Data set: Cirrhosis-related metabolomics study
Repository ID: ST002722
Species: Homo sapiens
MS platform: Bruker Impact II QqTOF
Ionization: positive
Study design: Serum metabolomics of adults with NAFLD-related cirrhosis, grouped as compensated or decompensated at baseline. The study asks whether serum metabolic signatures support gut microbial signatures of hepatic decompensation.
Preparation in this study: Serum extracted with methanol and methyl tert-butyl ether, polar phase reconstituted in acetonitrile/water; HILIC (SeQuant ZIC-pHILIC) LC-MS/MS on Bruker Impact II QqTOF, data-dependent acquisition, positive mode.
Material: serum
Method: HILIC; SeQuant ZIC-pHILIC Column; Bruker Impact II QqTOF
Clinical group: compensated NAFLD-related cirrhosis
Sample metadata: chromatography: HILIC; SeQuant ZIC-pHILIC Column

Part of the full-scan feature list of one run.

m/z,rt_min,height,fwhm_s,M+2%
175.072,9.80,9.0e2,12,-
227.089,9.80,8.3e2,15,-
99.044,9.80,8.3e2,41,-
205.082,9.80,8.3e2,20,-
263.061,9.80,8.2e2,15,-
109.028,9.85,1.5e3,30,-
117.055,9.85,7.8e2,24,-
171.077,9.85,6.8e2,36,-
88.040,9.85,6.7e2,15,-
91.039,9.85,6.5e2,27,-
156.078,9.85,5.9e2,15,-
103.039,9.89,1.2e3,15,-
489.224,9.89,6.3e2,15,-
294.155,9.94,1.9e3,18,-
266.123,9.94,1.7e3,18,-
157.170,9.94,9.1e2,36,-
779.838,9.94,7.4e2,12,-
849.876,9.99,2.0e3,12,-
259.092,9.99,1.7e3,21,-
203.077,9.99,1.2e3,21,-
141.040,9.99,1.0e3,27,-
213.113,9.99,9.6e2,45,-
565.226,9.99,7.9e2,12,-
276.143,9.99,7.9e2,12,-
203.114,10.04,2.1e3,11,-
159.051,10.04,9.8e2,36,-
143.053,10.04,6.1e2,15,-
221.088,10.04,5.0e2,15,-
699.278,10.09,1.4e3,20,-
131.119,10.09,1.1e3,14,-
201.060,10.09,5.8e2,39,-
123.056,10.09,4.0e2,18,-
152.033,10.14,1.1e3,12,-
175.108,10.25,1.1e3,9,-
699.283,10.25,8.6e2,12,-
554.060,10.30,2.5e3,18,-
113.108,10.30,2.4e3,15,-
790.573,10.30,1.9e3,15,-
611.054,10.30,1.8e3,15,-
543.244,10.30,1.8e3,15,-
766.070,10.30,1.5e3,15,-
147.023,10.30,1.4e3,36,-
818.078,10.30,1.3e3,18,-
909.409,10.30,1.2e3,21,-
311.200,10.30,1.2e3,15,-
495.063,10.30,1.2e3,18,-
873.074,10.30,1.1e3,18,97
765.072,10.30,1.1e3,12,-
767.062,10.30,1.1e3,18,-
181.038,10.30,1.0e3,24,-
793.070,10.30,8.1e2,12,-
912.074,10.30,7.0e2,15,-
714.562,10.30,6.9e2,12,-
342.044,10.30,5.1e2,15,-
553.059,10.35,2.1e3,15,-
707.076,10.35,2.0e3,18,-
819.073,10.35,1.9e3,15,-
821.073,10.35,1.8e3,15,60
338.050,10.35,1.6e3,18,-
768.067,10.35,1.6e3,12,-
93.066,10.35,1.5e3,12,-
445.056,10.35,1.4e3,18,-
551.063,10.35,1.4e3,15,-
721.054,10.35,1.4e3,18,-
654.070,10.35,1.3e3,15,-
736.571,10.35,1.3e3,15,-
148.005,10.35,1.2e3,21,-
876.070,10.35,1.1e3,12,-
71.037,10.35,1.1e3,18,-
819.737,10.35,1.1e3,12,-
666.054,10.35,1.1e3,18,-
496.552,10.35,1.1e3,27,-
315.231,10.35,1.1e3,24,-
908.743,10.35,1.0e3,18,-
872.078,10.35,9.7e2,15,-
336.053,10.35,9.6e2,18,-
601.067,10.35,9.3e2,18,-
730.734,10.35,7.8e2,12,-
604.564,10.35,7.2e2,15,-
137.072,10.40,1.7e3,18,-
737.574,10.40,1.6e3,15,-
113.083,10.40,1.4e3,12,-
550.065,10.40,1.3e3,18,-
503.051,10.40,1.2e3,18,-
340.048,10.40,1.2e3,18,-
605.563,10.40,1.1e3,15,-
908.079,10.40,9.2e2,18,-
579.564,10.40,9.0e2,18,-
910.076,10.40,8.8e2,18,-
871.082,10.40,7.1e2,12,-
137.045,10.40,5.7e2,21,-
606.563,10.45,1.2e3,18,-
910.401,10.45,3.5e2,18,-
106.086,10.50,1.1e3,18,-
115.087,10.50,1.1e3,18,-
113.071,10.55,2.0e3,15,-
74.024,10.55,9.1e2,18,-
213.101,10.55,6.7e2,21,-
249.108,10.55,6.5e2,12,-
128.071,10.55,4.8e2,30,-
